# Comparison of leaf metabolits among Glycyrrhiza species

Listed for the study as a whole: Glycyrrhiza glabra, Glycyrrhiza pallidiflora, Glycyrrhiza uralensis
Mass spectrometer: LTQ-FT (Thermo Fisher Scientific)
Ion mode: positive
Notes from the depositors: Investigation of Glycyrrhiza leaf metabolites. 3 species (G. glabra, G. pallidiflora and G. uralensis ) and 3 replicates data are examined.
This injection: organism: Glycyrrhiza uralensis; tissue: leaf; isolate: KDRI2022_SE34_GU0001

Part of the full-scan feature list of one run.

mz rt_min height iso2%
501.137 34.27 3.7e4 -
479.155 34.27 3.6e4 -
538.286 34.29 3.1e4 -
271.188 34.29 2.5e4 -
904.346 34.31 5.2e4 -
377.042 34.31 4.5e4 -
563.213 34.31 4.3e4 -
909.301 34.31 4.2e4 -
797.215 34.31 3.6e4 -
498.255 34.31 3.1e4 -
503.210 34.31 2.8e4 -
585.122 34.31 2.7e4 -
311.995 34.31 1.8e4 -
889.186 34.34 6.0e4 -
889.153 34.34 5.3e4 -
911.187 34.34 4.5e4 -
635.289 34.34 2.1e4 -
563.131 34.34 2.0e4 -
613.307 34.34 1.9e4 -
479.119 34.37 9.6e4 -
501.101 34.37 4.2e4 -
609.218 34.37 2.6e4 -
479.103 34.37 1.9e4 -
621.203 34.37 1.9e4 -
684.345 34.40 2.4e4 -
689.300 34.40 2.1e4 -
769.269 34.40 1.8e4 -
631.275 34.43 9.2e4 -
589.249 34.43 4.3e4 -
972.347 34.43 2.6e4 -
497.168 34.43 2.5e4 -
793.329 34.43 2.4e4 -
451.124 34.47 8.6e4 -
946.320 34.47 3.9e4 -
271.188 34.47 3.0e4 -
311.995 34.47 1.8e4 -
797.215 34.50 3.7e4 -
392.228 34.53 9.3e4 -
693.188 34.53 7.7e4 -
771.379 34.53 5.7e4 -
397.183 34.53 4.4e4 -
438.234 34.53 2.7e4 -
1206.533 34.53 2.5e4 -
828.292 34.53 2.1e4 -
392.218 34.53 1.9e4 -
375.202 34.53 1.7e4 -
385.600 34.56 4.3e4 -
793.139 34.56 4.2e4 -
573.085 34.56 3.2e4 -
793.167 34.56 3.0e4 -
788.225 34.56 2.8e4 -
973.320 34.56 1.9e4 -
551.084 34.56 1.8e4 -
1281.612 34.63 9.0e4 -
787.209 34.63 4.2e4 -
667.224 34.63 2.8e4 -
435.129 34.63 1.9e4 -
1074.404 34.66 6.5e4 -
684.251 34.66 4.7e4 -
1079.360 34.66 4.1e4 -
689.206 34.66 3.2e4 -
877.314 34.66 3.1e4 -
379.039 34.66 2.8e4 -
936.482 34.66 2.5e4 -
1057.377 34.66 2.4e4 -
563.213 34.66 2.2e4 -
990.347 34.70 7.9e4 -
811.267 34.70 5.9e4 -
995.302 34.70 4.3e4 -
436.179 34.70 4.2e4 -
627.287 34.70 3.9e4 -
649.268 34.70 3.5e4 -
631.203 34.70 2.5e4 -
371.113 34.70 2.3e4 -
987.482 34.73 5.4e4 -
1032.320 34.73 5.3e4 -
309.999 34.73 2.9e4 -
1135.554 34.73 2.4e4 -
469.354 34.73 2.2e4 -
1220.462 34.73 1.7e4 -
1225.417 34.75 1.9e4 -
465.103 34.75 1.9e4 -
611.231 34.78 2.0e4 -
1125.686 34.78 1.9e4 -
879.330 34.82 6.3e4 -
1063.365 34.82 5.9e4 -
1028.485 34.82 4.7e4 -
481.205 34.82 4.5e4 -
659.195 34.82 4.2e4 -
654.240 34.82 3.6e4 -
1160.404 34.82 3.5e4 -
879.278 34.82 1.8e4 -
1058.333 34.82 1.8e4 -
1165.361 34.82 1.7e4 -
655.187 34.88 7.6e4 -
267.547 34.88 6.3e4 -
476.249 34.88 5.4e4 -
611.364 34.90 4.2e4 -
1042.412 34.90 2.4e4 -
589.192 34.90 2.2e4 -
